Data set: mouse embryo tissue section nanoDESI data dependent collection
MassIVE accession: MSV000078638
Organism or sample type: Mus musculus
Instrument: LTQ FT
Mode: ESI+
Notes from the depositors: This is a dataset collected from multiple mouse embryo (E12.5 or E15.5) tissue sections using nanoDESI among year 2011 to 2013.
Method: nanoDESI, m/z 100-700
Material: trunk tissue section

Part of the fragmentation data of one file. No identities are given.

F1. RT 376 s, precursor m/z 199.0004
over 40%: 137.966. 10 to 40%: 136.967 / 167.003. up to 10%: 168.927 / 181.077 / 121.034 / 171.013 / 166.135 / 63.063 / 102.972 / 139.030 / 112.040 / 111.135 / 117.000 / 180.176 / 124.086 / 77.041 / 131.035 / 152.141 / 155.049.

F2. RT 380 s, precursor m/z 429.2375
over 40%: 371.085 / 311.384 / 397.273 / 317.236 / 411.245 / 354.097 / 301.125. 10 to 40%: 327.200 / 399.242 / 412.257 / 413.247 / 401.183 / 398.273 / 370.238 / 387.226 / 275.163 / 373.226 / 217.132 / 285.286 / 359.118 / 385.275 / 369.333. up to 10%: 329.098 / 315.177 / 371.900 / 302.183 / 303.284 / 389.271 / 267.272 / 268.187 / 393.182 / 341.090 / 353.045 / 395.318 / 227.135 / 318.139.

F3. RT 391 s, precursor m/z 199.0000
over 40%: 137.985. 10 to 40%: 137.085 / 181.092. up to 10%: 167.116 / 166.156 / 171.009 / 63.014 / 103.013 / 168.981 / 112.089 / 139.136 / 77.080 / 111.134 / 117.047 / 152.135 / 124.043.

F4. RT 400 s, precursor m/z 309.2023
over 40%: 221.060 / 277.101 / 278.231. 10 to 40%: 111.078 / 291.155 / 222.176 / 235.201 / 142.930 / 292.224. up to 10%: 293.270 / 279.200 / 251.134 / 249.181 / 250.223 / 267.141 / 197.137 / 209.187 / 237.132 / 199.096 / 239.273 / 206.182 / 282.144 / 211.180 / 227.092 / 253.140 / 195.137 / 241.042 / 247.133 / 280.044 / 263.138 / 265.313 / 236.229 / 238.137 / 234.135.

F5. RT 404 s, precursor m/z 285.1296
over 40%: 252.188 / 227.070 / 267.129 / 240.247. 10 to 40%: 266.183 / 254.178 / 229.099 / 197.022 / 268.226 / 135.057 / 239.129 / 241.186 / 225.079 / 223.102. up to 10%: 253.133 / 183.134 / 212.091.

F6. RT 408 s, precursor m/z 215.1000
over 40%: 96.049 / 136.058. 10 to 40%: 185.031 / 197.153 / 182.129. up to 10%: 196.121 / 183.118 / 101.016 / 143.115 / 179.226 / 127.150 / 141.163 / 157.030 / 153.092 / 113.096 / 168.083 / 141.997 / 198.181 / 172.175 / 171.096 / 125.087.

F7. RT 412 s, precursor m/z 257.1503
over 40%: 227.011 / 197.085 / 185.124. 10 to 40%: 224.161 / 226.111 / 199.021 / 225.131 / 113.056 / 96.073 / 239.182 / 229.104 / 198.109 / 238.147. up to 10%: 230.049 / 168.154 / 240.227 / 220.221 / 184.133 / 214.225 / 213.084 / 155.086 / 212.046 / 193.131 / 171.134 / 102.140 / 196.182 / 167.000 / 183.182 / 242.909 / 221.182 / 140.091.

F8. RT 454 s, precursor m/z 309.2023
over 40%: 221.057 / 277.097 / 278.143. 10 to 40%: 291.100 / 111.083 / 222.132 / 292.120 / 235.222 / 251.189 / 279.186. up to 10%: 142.963 / 293.228 / 267.254 / 282.237 / 249.193 / 250.201 / 238.230 / 265.173 / 280.230 / 253.137 / 209.141 / 211.086 / 237.165 / 294.287 / 169.004 / 161.089 / 167.131 / 247.134 / 164.870 / 206.135 / 241.135 / 234.227 / 236.231 / 112.132 / 180.953.

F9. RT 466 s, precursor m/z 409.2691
over 40%: 377.207. 10 to 40%: 391.250 / 267.063 / 378.291 / 351.236 / 392.246 / 349.304 / 393.326 / 365.304 / 367.304 / 225.122 / 366.279 / 227.123. up to 10%: 295.164 / 306.221 / 169.130 / 379.235 / 265.195 / 211.103 / 352.029 / 297.195 / 334.273 / 357.219 / 341.171 / 335.275 / 281.232 / 241.167 / 307.230 / 195.172 / 327.184 / 250.088 / 291.005 / 196.088 / 353.365 / 337.300 / 209.138.

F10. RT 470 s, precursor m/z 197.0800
over 40%: 138.052 / 179.095. 10 to 40%: 180.069 / 165.135 / 124.099 / 123.105 / 181.062 / 122.095 / 139.049. up to 10%: 136.993 / 167.091 / 125.089 / 95.090 / 136.180 / 178.093 / 111.139 / 166.137 / 112.091 / 151.091.

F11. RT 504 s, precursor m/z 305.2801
over 40%: 212.268 / 273.170. 10 to 40%: 287.101 / 215.140 / 272.219 / 286.213 / 213.227 / 247.080. up to 10%: 91.085 / 274.175 / 261.066 / 245.180 / 288.180 / 217.095 / 135.035 / 259.225 / 256.319 / 246.000 / 215.909 / 129.091.

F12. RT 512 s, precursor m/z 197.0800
over 40%: 137.910 / 179.070 / 165.071 / 179.962. 10 to 40%: 124.118 / 123.073 / 125.090 / 139.064 / 111.070 / 122.102 / 95.106. up to 10%: 178.223 / 181.146 / 154.128 / 136.117 / 167.023 / 164.059 / 152.086 / 137.089 / 80.102 / 181.819 / 151.185 / 119.100 / 155.186 / 112.093 / 141.137 / 167.955 / 97.135 / 81.091 / 150.091.

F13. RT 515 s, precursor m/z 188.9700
over 40%: 144.158 / 130.885 / 171.177 / 172.168. 10 to 40%: 130.142 / 170.192 / 156.104 / 124.136 / 63.087. up to 10%: 145.089 / 157.135 / 85.000.

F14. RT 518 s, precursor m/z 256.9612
over 40%: 227.137 / 198.971 / 197.133. 10 to 40%: 225.177 / 185.090 / 230.087. up to 10%: 198.091.

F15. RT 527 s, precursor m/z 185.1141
over 40%: 154.972 / 153.007 / 112.982. 10 to 40%: 74.061 / 167.039 / 167.966 / 124.981 / 112.070. up to 10%: 83.060 / 152.107 / 138.095 / 166.097 / 154.139 / 148.184 / 137.095 / 156.178 / 142.096 / 123.045 / 124.140.

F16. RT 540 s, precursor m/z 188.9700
over 40%: 171.172 / 144.133 / 131.051 / 172.161. 10 to 40%: 130.137 / 170.075 / 156.133 / 160.960 / 124.097. up to 10%: 145.092 / 63.043 / 132.091.

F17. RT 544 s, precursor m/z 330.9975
over 40%: 273.058 / 206.096 / 313.182 / 240.283 / 270.182 / 312.195 / 299.266. 10 to 40%: 300.228 / 298.144 / 269.272 / 275.045 / 272.093. up to 10%: 185.128 / 215.137 / 286.315 / 258.045 / 257.223 / 210.000 / 203.000 / 219.000 / 259.000 / 271.182.

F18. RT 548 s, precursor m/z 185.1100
over 40%: 154.988 / 153.120 / 113.070 / 167.023. 10 to 40%: 167.932 / 125.064 / 83.102 / 112.049. up to 10%: 152.158 / 149.140 / 166.147 / 148.082 / 138.095 / 143.084 / 63.090 / 97.044 / 107.953 / 139.130 / 157.050 / 137.137 / 142.138 / 105.954 / 123.139.

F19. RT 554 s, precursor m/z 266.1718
over 40%: 233.103 / 234.144 / 247.123 / 190.207 / 248.136 / 207.069. 10 to 40%: 205.100 / 137.068 / 156.943 / 249.195 / 183.090 / 235.128 / 224.139 / 219.234 / 231.229 / 237.065 / 223.141 / 222.121 / 134.122 / 191.126 / 179.176. up to 10%: 164.997 / 253.010 / 123.085 / 175.041 / 167.043 / 193.043 / 173.136 / 236.000 / 192.091 / 122.091 / 251.091 / 153.091 / 184.091 / 249.909 / 210.000.

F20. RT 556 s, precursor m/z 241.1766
over 40%: 209.013. 10 to 40%: 181.966 / 210.108 / 180.983 / 180.072 / 172.990. up to 10%: 199.072 / 223.051 / 197.164 / 225.122 / 166.140 / 183.078 / 164.167 / 157.174 / 139.119 / 224.188 / 198.159 / 101.005 / 211.063 / 156.117 / 158.958 / 204.968 / 179.208 / 173.927 / 154.054 / 140.924 / 212.161 / 167.123.

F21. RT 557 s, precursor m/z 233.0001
over 40%: 217.110 / 190.051 / 215.126. 10 to 40%: 164.975 / 200.156. up to 10%: 201.134 / 214.229 / 160.909 / 218.091.

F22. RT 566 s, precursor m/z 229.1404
over 40%: 168.074 / 169.003. 10 to 40%: 211.155 / 210.210 / 196.140 / 199.059 / 193.146 / 197.135 / 173.147. up to 10%: 156.130 / 113.047 / 155.095 / 101.091 / 170.000 / 201.136 / 140.048 / 198.140 / 151.140 / 185.225 / 161.000 / 142.091.

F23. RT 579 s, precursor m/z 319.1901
over 40%: 274.061. 10 to 40%: 275.119 / 303.172. up to 10%: 288.213 / 287.228 / 289.319 / 304.273 / 261.182 / 290.091.

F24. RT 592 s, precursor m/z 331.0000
over 40%: 206.130 / 273.020 / 312.360 / 313.185 / 270.133 / 299.189. 10 to 40%: 298.216 / 300.090 / 275.188 / 259.195 / 269.222 / 258.184. up to 10%: 185.131 / 271.957 / 301.138 / 215.047 / 240.182 / 271.273.

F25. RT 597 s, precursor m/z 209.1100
over 40%: 190.990 / 176.021 / 177.129 / 148.057. 10 to 40%: 149.083 / 151.086 / 111.081 / 163.089 / 165.002 / 190.050. up to 10%: 165.996 / 121.090 / 138.997 / 167.005 / 137.096 / 192.047 / 83.046 / 164.045 / 180.091 / 173.182 / 153.091 / 122.091.

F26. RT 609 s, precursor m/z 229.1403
over 40%: 167.991. 10 to 40%: 168.958 / 211.060 / 199.078 / 197.062 / 210.141 / 196.127 / 173.086 / 193.098 / 156.117. up to 10%: 101.083 / 151.073 / 161.100 / 170.075 / 201.134 / 198.114 / 123.049 / 113.034 / 171.021 / 155.088 / 175.173 / 142.092 / 139.143 / 150.156 / 138.043 / 212.239 / 157.187 / 183.997 / 167.091 / 195.085 / 152.174 / 172.181 / 128.140.

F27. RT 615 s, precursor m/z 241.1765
over 40%: 209.060. 10 to 40%: 182.085 / 181.075 / 210.059 / 180.115 / 223.104 / 173.049. up to 10%: 198.937 / 197.181 / 225.193 / 224.119 / 163.979 / 166.086 / 183.096 / 211.192 / 139.117 / 156.134 / 205.194 / 174.099 / 159.050 / 198.125 / 171.095 / 153.075 / 168.973 / 195.135 / 212.056 / 138.136 / 194.193.

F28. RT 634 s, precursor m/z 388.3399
over 40%: 296.294. 10 to 40%: 371.258. up to 10%: 331.276 / 356.266 / 359.185 / 357.226.

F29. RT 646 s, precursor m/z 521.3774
over 40%: 377.352 / 462.903 / 355.373 / 503.321 / 391.366. 10 to 40%: 369.318 / 489.457 / 321.188 / 502.364 / 364.269. up to 10%: 356.408 / 349.319 / 504.409 / 277.140 / 381.228 / 488.273 / 490.364.

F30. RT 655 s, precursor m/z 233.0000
over 40%: 217.237 / 215.139 / 190.112. 10 to 40%: 200.071 / 201.096 / 161.074 / 214.237 / 120.100 / 164.994. up to 10%: 188.952 / 186.960 / 150.138 / 188.182.
